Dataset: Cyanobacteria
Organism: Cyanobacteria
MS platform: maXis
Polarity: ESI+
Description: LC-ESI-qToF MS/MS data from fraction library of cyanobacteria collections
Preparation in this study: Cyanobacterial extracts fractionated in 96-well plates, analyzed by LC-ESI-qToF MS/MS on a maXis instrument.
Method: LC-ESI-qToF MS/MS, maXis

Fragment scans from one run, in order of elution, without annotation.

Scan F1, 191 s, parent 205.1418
Ion m/z, Abundance
203.099, 0.083
199.143, 0.067
196.152, 0.067
185.052, 0.061
184.062, 0.095
180.984, 0.062
179.124, 0.095
178.119, 1.000
172.028, 0.064
166.998, 0.067
165.105, 0.065
163.048, 0.067
161.096, 0.110
161.074, 0.080
156.988, 0.075
147.862, 0.060
143.057, 0.068
135.036, 0.073
124.988, 0.062
123.120, 0.095
119.087, 0.067
113.968, 0.061

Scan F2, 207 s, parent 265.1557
Ion m/z, Abundance
263.198, 0.223
263.163, 0.391
263.125, 1.000
253.726, 0.234
253.232, 0.284
246.162, 0.249
243.269, 0.244
231.952, 0.218
205.002, 0.239
204.965, 0.213
203.191, 0.345
201.953, 0.244
199.064, 0.249
190.103, 0.249
175.069, 0.244
171.115, 0.223
165.120, 0.213
153.067, 0.208
150.947, 0.218
134.979, 0.300
107.086, 0.234
101.000, 0.223

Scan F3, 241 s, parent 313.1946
Ion m/z, Abundance
311.164, 0.687
294.958, 0.699
279.117, 0.567
275.197, 0.591
273.980, 0.494
272.145, 0.494
267.122, 0.506
264.704, 0.530
255.118, 0.506
246.902, 0.663
245.110, 0.470
244.239, 0.579
235.130, 1.000
233.145, 0.651
227.004, 0.530
222.080, 0.470
209.962, 0.458
202.123, 0.458
185.011, 0.506
180.028, 0.482
170.941, 0.530
161.102, 0.627

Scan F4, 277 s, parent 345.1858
Ion m/z, Abundance
343.160, 0.760
307.207, 0.510
285.185, 1.000
284.007, 0.420
265.998, 0.450
249.112, 0.460
238.156, 0.520
235.134, 0.470
231.150, 0.510
205.082, 0.490
203.112, 0.470
196.115, 0.500
191.104, 0.490
178.991, 0.440
177.100, 0.440
175.072, 0.460
165.080, 0.550
163.109, 0.400
142.835, 0.610
136.048, 0.440
122.057, 0.440
92.956, 0.400

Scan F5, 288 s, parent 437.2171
Ion m/z, Abundance
435.270, 0.629
435.237, 1.000
434.170, 0.613
414.127, 0.694
381.852, 0.629
359.967, 0.565
352.910, 0.629
350.879, 0.726
340.878, 0.645
333.881, 0.855
324.911, 1.000
313.173, 0.565
302.152, 0.710
282.857, 0.645
238.779, 0.661
228.924, 0.677
217.119, 0.580
149.009, 0.613
135.054, 0.952
123.122, 0.726
107.967, 0.742

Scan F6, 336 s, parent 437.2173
Ion m/z, Abundance
420.894, 0.771
397.195, 0.875
374.899, 0.729
356.919, 0.750
349.051, 0.813
345.083, 1.000
299.156, 0.792
268.995, 0.750
207.136, 0.771
163.080, 0.729
157.999, 0.792
145.101, 0.729
135.086, 0.958

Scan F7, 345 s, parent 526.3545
Ion m/z, Abundance
498.180, 0.807
487.387, 0.923
467.158, 0.731
456.914, 0.807
445.163, 0.884
443.887, 0.750
421.973, 0.769
416.898, 0.884
414.257, 0.903
355.187, 0.750
350.868, 0.769
325.073, 0.961
313.141, 0.750
272.165, 0.807
271.135, 0.750
264.251, 0.769
226.947, 1.000
223.128, 0.923
219.098, 0.807
203.021, 0.731
185.130, 0.788
178.111, 0.788

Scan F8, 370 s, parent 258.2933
Ion m/z, Abundance
256.323, 0.984
256.293, 1.000
256.258, 0.607
256.212, 0.656
234.055, 0.771
232.195, 0.918
218.127, 0.623
217.152, 0.738
216.039, 0.607
193.117, 0.656
190.979, 0.656
188.025, 0.656
186.990, 0.607
178.962, 0.672
167.116, 0.853
149.063, 0.656
125.091, 0.689
121.103, 0.607
113.058, 0.722
103.073, 0.722
101.000, 0.672
99.969, 0.771

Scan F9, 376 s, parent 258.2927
Ion m/z, Abundance
256.300, 1.000
256.259, 0.794
240.190, 0.347
237.220, 0.355
233.109, 0.289
232.938, 0.314
226.130, 0.446
219.116, 0.322
191.177, 0.306
187.990, 0.355
186.096, 0.364
182.948, 0.380
165.159, 0.322
158.967, 0.297
133.061, 0.372
124.080, 0.355

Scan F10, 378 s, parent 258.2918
Ion m/z, Abundance
256.298, 1.000
256.262, 0.743
240.265, 0.513
239.953, 0.564
235.103, 0.500
234.954, 0.577
217.974, 0.679
217.951, 0.692
214.967, 0.590
214.016, 0.513
197.971, 0.513
193.092, 0.615
190.977, 0.602
178.990, 0.526
169.191, 0.513
165.172, 0.628
159.057, 0.628
149.141, 0.513
137.095, 0.679
136.958, 0.487
117.065, 0.500
107.963, 0.538

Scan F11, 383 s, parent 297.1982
Ion m/z, Abundance
295.161, 0.644
283.152, 0.494
269.113, 0.529
263.246, 0.506
257.252, 0.586
256.262, 0.529
247.200, 0.506
232.920, 0.678
227.037, 0.517
226.947, 1.000
226.923, 0.667
223.203, 0.483
220.955, 0.632
218.171, 0.678
216.885, 0.483
210.964, 0.552
187.081, 0.529
183.134, 0.506
180.052, 0.494
158.964, 0.540
158.189, 0.471
121.100, 0.471

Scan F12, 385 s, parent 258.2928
Ion m/z, Abundance
256.300, 1.000
256.269, 0.260
256.154, 0.316
240.178, 0.232
229.154, 0.294
215.784, 0.254
215.185, 0.299
202.896, 0.243
199.143, 0.441
197.131, 0.254
195.066, 0.254
188.015, 0.249
181.165, 0.271
181.086, 0.299
180.954, 0.226
169.974, 0.254
154.091, 0.226
147.113, 0.226
141.163, 0.243
137.093, 0.249
122.053, 0.226
117.095, 0.249

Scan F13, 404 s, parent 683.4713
Ion m/z, Abundance
678.120, 0.519
639.981, 0.557
632.010, 0.544
618.721, 0.519
585.836, 0.557
582.772, 0.532
566.772, 0.645
557.290, 0.519
543.787, 0.544
505.253, 0.570
470.920, 0.734
445.127, 0.645
444.337, 0.532
375.159, 0.570
275.126, 0.519
248.171, 0.620
243.947, 0.595
226.947, 1.000
222.909, 0.532
215.092, 0.570
201.126, 0.557
136.048, 0.607

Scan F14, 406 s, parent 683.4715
Ion m/z, Abundance
680.778, 0.512
679.534, 0.622
628.296, 0.561
617.866, 0.622
599.318, 0.586
550.312, 0.646
544.761, 0.622
535.818, 0.586
461.298, 0.500
332.881, 0.512
331.931, 0.573
325.127, 0.488
288.161, 0.720
271.161, 0.622
247.212, 0.524
244.124, 0.549
235.129, 0.488
226.950, 1.000
200.107, 0.488
199.095, 0.500
155.086, 0.586
133.985, 0.488

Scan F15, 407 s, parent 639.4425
Ion m/z, Abundance
636.452, 0.939
618.482, 0.677
615.718, 0.662
609.388, 0.631
598.174, 0.615
596.821, 0.800
565.293, 0.631
553.288, 0.816
546.853, 0.646
514.785, 0.615
460.947, 0.615
459.031, 0.677
442.835, 0.708
407.154, 0.693
336.260, 0.693
335.224, 0.646
318.855, 0.662
303.153, 0.646
265.962, 0.615
227.130, 0.646
226.949, 1.000
107.969, 0.770

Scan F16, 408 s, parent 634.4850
Ion m/z, Abundance
634.493, 0.542
632.879, 0.446
619.665, 0.506
585.993, 0.446
537.279, 0.530
512.318, 0.446
503.271, 0.518
430.918, 0.446
379.123, 0.494
375.254, 0.446
375.188, 0.434
349.167, 0.434
342.865, 0.518
317.255, 0.458
313.194, 0.494
301.143, 0.819
287.148, 0.446
247.228, 0.506
226.947, 1.000
137.099, 0.590
128.956, 0.446
84.884, 0.494

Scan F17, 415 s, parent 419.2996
Ion m/z, Abundance
417.302, 0.577
416.391, 0.760
381.161, 0.577
356.895, 0.634
356.664, 0.690
339.231, 0.620
334.919, 1.000
333.165, 0.634
326.903, 0.592
319.171, 0.859
319.126, 0.606
311.025, 0.676
293.136, 0.634
285.186, 0.690
254.142, 0.746
251.118, 0.577
216.921, 0.606
188.099, 0.634
171.063, 0.718
166.048, 0.704
129.062, 0.704
92.012, 0.704

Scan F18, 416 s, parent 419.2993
Ion m/z, Abundance
417.231, 0.684
416.288, 0.913
410.781, 0.790
395.160, 0.825
392.837, 0.790
387.913, 0.720
375.895, 0.720
364.145, 0.684
344.855, 0.807
339.986, 0.754
308.874, 0.684
277.902, 0.720
271.171, 0.667
267.025, 0.737
265.083, 0.720
244.115, 0.737
233.084, 0.684
231.144, 1.000
156.980, 0.790
135.080, 0.842
130.971, 0.737
119.081, 0.737

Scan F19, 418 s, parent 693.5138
Ion m/z, Abundance
691.531, 0.282
645.662, 0.305
637.319, 0.282
629.749, 0.298
626.766, 0.320
603.370, 0.298
602.793, 0.290
580.879, 0.298
579.800, 0.298
540.783, 0.359
516.837, 0.320
511.237, 0.282
492.884, 0.488
425.917, 0.290
419.187, 1.000
302.149, 0.488
301.215, 0.290
260.936, 0.282
249.150, 0.305
226.949, 0.351
216.925, 0.313
159.969, 0.328

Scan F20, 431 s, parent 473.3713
Ion m/z, Abundance
471.334, 0.789
449.755, 0.684
429.141, 0.702
426.293, 0.684
417.894, 1.000
415.237, 0.614
410.828, 0.684
396.869, 0.737
396.346, 0.632
388.222, 0.807
365.897, 0.684
360.900, 0.632
360.866, 0.667
345.190, 0.632
313.860, 0.719
288.919, 0.772
284.046, 0.632
271.163, 0.632
267.971, 0.737
217.107, 0.807
187.022, 0.772
109.066, 0.860

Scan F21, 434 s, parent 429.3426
Ion m/z, Abundance
427.288, 0.386
427.243, 0.399
426.971, 0.259
413.127, 0.228
406.876, 0.259
387.250, 0.323
371.163, 0.253
362.926, 0.279
362.899, 0.228
345.246, 0.348
330.829, 0.234
327.881, 0.241
320.863, 0.228
314.209, 0.234
311.199, 0.209
259.163, 0.285
245.151, 0.297
226.953, 1.000
187.087, 0.234
181.092, 0.266
140.051, 0.285
107.086, 0.247

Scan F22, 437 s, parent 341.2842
Ion m/z, Abundance
339.230, 0.400
329.795, 0.400
321.666, 0.348
317.879, 0.339
315.912, 0.356
302.218, 0.469
301.139, 0.330
289.162, 0.339
263.124, 0.269
257.098, 0.383
254.103, 0.348
207.125, 0.426
207.104, 1.000
183.075, 0.383
177.164, 0.391
175.082, 0.304
171.112, 0.496
170.013, 0.304
152.116, 0.400
135.008, 0.322
72.896, 0.322

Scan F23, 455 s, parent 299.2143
Ion m/z, Abundance
297.328, 0.277
297.247, 1.000
297.174, 0.336
297.114, 0.429
296.330, 0.302
259.286, 0.336
258.277, 0.740
257.242, 0.311
243.142, 0.336
230.959, 0.370
229.118, 0.311
228.109, 0.420
225.188, 0.361
221.147, 0.311
220.937, 0.328
183.107, 0.328
167.145, 0.311
153.127, 0.521

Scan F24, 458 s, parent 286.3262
Ion m/z, Abundance
284.332, 1.000
284.292, 0.227
284.035, 0.125
270.061, 0.118
268.303, 0.157
258.882, 0.230
243.104, 0.131
220.936, 0.176
182.992, 0.141
175.955, 0.118
166.980, 0.131
156.086, 0.112
144.936, 0.150
144.106, 0.131
137.135, 0.163
135.119, 0.173
99.116, 0.147

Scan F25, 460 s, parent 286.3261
Ion m/z, Abundance
284.330, 1.000
284.292, 0.487
280.916, 0.199
272.749, 0.161
270.293, 0.157
268.295, 0.309
266.280, 0.165
259.141, 0.153
248.967, 0.182
243.247, 0.169
191.180, 0.174
155.177, 0.186
133.065, 0.153
115.075, 0.165
102.982, 0.216

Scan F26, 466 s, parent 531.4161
Ion m/z, Abundance
529.844, 0.478
529.382, 0.369
464.890, 0.378
455.157, 0.405
447.896, 0.351
445.120, 0.333
426.272, 0.460
421.230, 0.541
420.135, 0.342
419.237, 0.333
416.902, 0.387
402.168, 0.342
392.871, 0.342
330.014, 0.361
321.140, 0.460
307.681, 0.397
303.194, 0.387
303.149, 0.460
288.921, 0.369
263.127, 0.361
226.949, 1.000
218.108, 0.361

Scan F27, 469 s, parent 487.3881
Ion m/z, Abundance
485.311, 0.691
451.294, 0.836
390.001, 0.727
387.241, 0.745
384.787, 0.818
373.856, 0.818
370.849, 0.709
357.212, 0.727
342.935, 0.636
325.141, 0.655
321.313, 0.855
316.783, 0.673
263.126, 0.673
245.120, 0.673
226.947, 0.727
223.105, 0.927
220.933, 0.691
218.924, 1.000
206.979, 0.909
203.069, 0.782
195.066, 0.636
120.006, 0.709

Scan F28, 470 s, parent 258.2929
Ion m/z, Abundance
256.264, 0.391
256.060, 0.261
252.950, 0.402
241.286, 0.565
241.144, 0.446
240.273, 1.000
234.935, 0.511
233.058, 0.467
220.213, 0.489
219.124, 0.391
215.185, 0.478
178.986, 0.413
166.176, 0.511
149.063, 0.500
137.092, 0.532
123.113, 0.967
105.067, 0.424
95.081, 0.424

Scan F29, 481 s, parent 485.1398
Ion m/z, Abundance
482.316, 1.000
482.251, 0.294
463.070, 0.294
447.827, 0.331
444.509, 0.434
404.156, 0.331
401.838, 0.331
393.125, 0.331
352.907, 0.375
314.101, 0.434
308.105, 0.309
274.188, 0.309
245.151, 0.368
242.162, 0.368
227.178, 0.309
226.963, 0.316
217.079, 0.294
213.135, 0.471
158.964, 0.301
141.062, 0.338
121.028, 0.338
111.040, 0.346

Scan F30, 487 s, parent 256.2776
Ion m/z, Abundance
248.167, 1.000
233.060, 0.625
231.054, 0.625
226.899, 0.597
216.882, 0.639
213.920, 0.555
212.214, 0.625
207.168, 0.542
199.190, 0.653
196.179, 0.542
193.194, 0.653
173.810, 0.597
170.922, 0.611
169.121, 0.653
135.077, 0.486
123.075, 0.597
116.106, 0.792
111.075, 0.486
105.075, 0.805
98.091, 0.514
97.100, 0.639
94.908, 0.555
